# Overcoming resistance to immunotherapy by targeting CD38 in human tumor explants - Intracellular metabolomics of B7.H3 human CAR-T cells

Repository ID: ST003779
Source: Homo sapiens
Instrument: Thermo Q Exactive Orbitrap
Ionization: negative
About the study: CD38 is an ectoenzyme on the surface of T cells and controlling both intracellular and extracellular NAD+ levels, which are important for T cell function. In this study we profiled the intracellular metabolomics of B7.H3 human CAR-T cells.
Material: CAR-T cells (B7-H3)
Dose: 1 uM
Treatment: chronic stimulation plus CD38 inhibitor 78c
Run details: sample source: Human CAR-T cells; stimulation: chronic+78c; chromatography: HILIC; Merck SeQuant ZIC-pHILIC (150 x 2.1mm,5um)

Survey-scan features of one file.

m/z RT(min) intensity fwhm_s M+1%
106.041 5.54 4.0e6 5 -
145.052 5.54 2.6e6 5 -
121.052 5.54 2.2e6 5 -
171.067 5.54 2.0e6 5 -
148.051 5.54 1.7e6 5 -
131.036 5.54 1.6e6 5 -
159.067 5.54 1.5e6 5 -
135.056 5.54 1.4e6 5 -
133.052 5.54 1.4e6 5 -
157.052 5.54 1.4e6 5 -
118.041 5.54 1.3e6 5 -
166.054 5.67 1.8e6 7 -
172.957 5.71 2.1e6 37 -
245.030 5.83 2.9e6 40 10
305.051 5.87 1.2e7 54 12
137.104 6.00 1.1e7 18 -
130.087 6.00 4.8e6 18 7
107.036 6.00 2.6e6 5 -
106.041 6.00 1.6e6 5 -
132.056 6.00 1.6e6 5 -
129.019 6.26 5.7e6 40 -
145.014 6.26 3.8e6 42 6
191.019 6.26 3.8e6 35 -
89.024 6.26 3.1e6 68 4
337.041 6.26 2.4e6 32 14
107.036 6.26 1.4e6 5 -
142.998 6.30 1.6e6 25 -
233.030 6.34 1.9e6 40 10
154.057 6.35 3.1e6 20 -
111.008 6.69 2.9e6 29 -
365.036 6.84 6.6e6 41 14
141.017 6.94 2.5e6 35 -
171.077 7.02 3.0e6 8 6
128.035 7.04 3.7e7 7 5
323.061 7.04 2.8e6 9 11
173.009 7.06 8.8e7 15 7
153.067 7.06 1.1e7 8 8
111.008 7.06 7.8e6 12 6
152.083 7.06 3.8e6 8 8
150.067 7.06 3.6e6 8 7
273.072 7.06 3.6e6 8 10
231.050 7.06 2.7e6 14 9
135.056 7.06 2.5e6 8 8
151.051 7.06 2.0e6 8 8
201.040 7.06 1.9e6 12 8
109.040 7.06 1.9e6 8 7
246.061 7.06 1.8e6 7 10
447.089 7.06 1.5e6 7 23
123.056 7.06 1.4e6 9 8
201.088 7.06 1.3e6 9 11
183.077 7.06 1.3e6 8 8
147.030 7.08 2.3e7 7 5
165.067 7.08 6.7e6 8 8
87.009 7.08 5.3e6 7 4
119.035 7.08 2.5e6 10 -
291.035 7.08 2.1e6 15 13
101.024 7.10 3.4e6 14 4
187.024 7.10 3.0e6 8 7
335.061 7.10 2.3e6 14 13
124.988 7.10 2.0e6 8 -
142.998 7.10 1.6e6 10 -
172.025 7.12 6.9e6 9 6
89.024 7.12 1.6e6 13 -
383.046 7.12 1.3e6 22 -
142.014 7.12 1.3e6 12 6
277.056 7.13 2.1e6 12 12
75.009 7.15 6.3e6 8 2
159.010 7.15 3.0e6 6 5
200.020 7.17 1.2e7 9 8
122.085 7.17 8.9e6 10 -
175.024 7.17 2.6e6 10 7
116.071 7.17 2.1e6 10 5
189.040 7.17 1.7e6 9 7
249.061 7.17 1.3e6 43 -
254.015 7.17 1.3e6 12 -
94.980 7.19 1.0e7 7 -
229.082 7.19 4.1e6 12 10
275.040 7.19 3.7e6 12 10
161.009 7.21 2.4e6 9 6
304.067 7.23 1.5e6 9 15
319.067 7.25 1.3e6 13 16
233.030 7.31 1.3e7 10 9
115.003 7.33 9.5e6 8 4
181.025 7.33 7.7e6 15 7
86.025 7.33 2.4e6 14 4
166.054 7.33 1.5e6 31 -
191.019 7.35 1.6e7 13 7
129.019 7.35 1.1e7 13 6
372.970 7.35 2.6e6 14 14
294.993 7.35 2.3e6 13 6
120.070 7.37 5.0e6 13 -
114.056 7.37 2.2e6 13 -
94.980 7.41 1.5e7 13 -
172.957 7.44 2.1e6 78 -
305.051 7.48 8.7e6 15 12
255.062 7.48 8.3e6 12 11
153.067 7.48 2.5e6 13 7
183.077 7.48 2.0e6 13 10
245.077 7.50 2.4e6 15 11
215.019 7.56 2.4e6 12 8
443.012 7.56 1.3e6 21 19
261.061 7.58 3.2e7 19 12
365.035 7.58 2.2e6 19 13
259.045 7.58 1.6e6 44 -
171.030 7.60 5.4e6 19 7
180.066 7.60 1.7e6 12 12
190.093 7.62 1.2e7 13 -
217.035 7.62 2.6e6 13 -
105.019 7.66 1.6e7 7 4
375.073 7.68 6.3e6 10 16
233.047 7.68 1.8e6 10 10
208.993 7.68 1.7e6 12 -
374.077 7.68 1.5e6 10 -
219.031 7.70 9.2e6 9 6
214.035 7.70 4.6e6 15 8
218.035 7.70 2.2e6 8 7
119.035 7.70 1.7e6 19 -
142.014 7.70 1.3e6 24 7
286.970 7.71 1.4e6 13 -
94.980 7.73 1.6e7 9 -
233.030 7.83 2.2e6 14 10
187.024 7.85 2.4e6 15 7
469.100 7.87 3.0e6 15 16
190.035 7.93 1.4e7 28 7
272.088 7.95 2.2e6 20 14
127.003 8.02 5.9e7 15 6
170.993 8.02 5.0e7 16 7
130.014 8.02 1.1e7 29 5
403.060 8.02 1.4e6 26 18
327.046 8.06 3.6e6 10 15
133.014 8.16 1.9e6 12 -
331.047 8.16 1.3e6 23 13
173.009 8.18 2.0e7 20 7
344.975 8.20 1.6e6 12 14
133.014 8.22 2.0e6 5 -
362.986 8.22 1.4e6 13 14
345.026 8.24 2.5e6 12 -
363.037 8.24 2.0e6 13 13
201.051 8.29 5.1e6 9 8
335.042 8.33 1.0e8 21 12
334.046 8.33 2.5e7 21 -
178.072 8.33 2.0e6 9 -
291.052 8.35 2.0e6 21 -
337.057 8.37 4.7e7 10 11
338.077 8.37 2.1e6 8 -
269.013 8.37 1.5e6 17 -
165.040 8.39 1.5e8 9 5
103.003 8.39 3.4e7 17 4
336.061 8.39 1.1e7 10 -
339.073 8.39 7.7e6 8 12
327.056 8.39 4.2e6 17 14
329.072 8.39 2.2e6 10 11
351.054 8.39 1.9e6 9 17
135.023 8.39 1.9e6 5 -
135.034 8.39 1.4e6 10 -
163.024 8.41 1.7e8 17 6
309.063 8.41 5.7e7 9 10
94.980 8.41 1.8e7 10 -
308.066 8.41 1.4e7 10 -
349.038 8.41 2.8e6 15 -
341.018 8.41 2.4e6 9 9
321.043 8.41 2.3e6 12 -
135.030 8.43 3.2e8 10 4
75.009 8.43 2.1e6 12 -
313.022 8.43 1.3e6 10 -
279.052 8.45 1.6e8 10 8
307.047 8.45 1.5e8 14 10
278.056 8.45 3.9e7 10 -
306.051 8.45 3.8e7 14 -
299.061 8.47 1.9e6 10 -
134.894 8.47 1.6e6 10 -
132.867 8.47 1.3e6 14 -
239.003 8.49 4.4e6 13 -
197.807 8.49 2.3e6 9 -
195.810 8.49 1.7e6 8 -
263.057 8.53 6.0e6 14 8
185.009 8.53 1.6e6 8 -
115.003 8.54 8.2e6 3 -
242.066 8.54 4.5e6 9 11
266.998 8.54 2.9e6 22 -
133.014 8.54 2.3e6 36 -
281.050 8.54 2.1e6 7 -
277.037 8.54 1.4e6 9 -
305.031 8.54 1.4e6 7 -
189.040 8.54 1.3e6 13 -
96.969 8.56 1.4e7 6 -
129.019 8.56 3.8e6 7 -
202.035 8.56 2.8e6 10 21
289.036 8.56 2.3e6 8 -
309.045 8.58 6.6e6 9 14
145.003 8.58 1.5e6 8 -
323.042 8.58 1.4e6 9 -
145.008 8.60 8.1e6 5 -
317.031 8.60 3.2e6 9 -
334.058 8.60 2.7e6 9 -
351.037 8.60 2.0e6 10 -
291.035 8.62 5.5e6 7 13
362.053 8.62 5.5e6 9 14
145.005 8.62 3.0e6 8 -
144.967 8.62 2.3e6 9 -
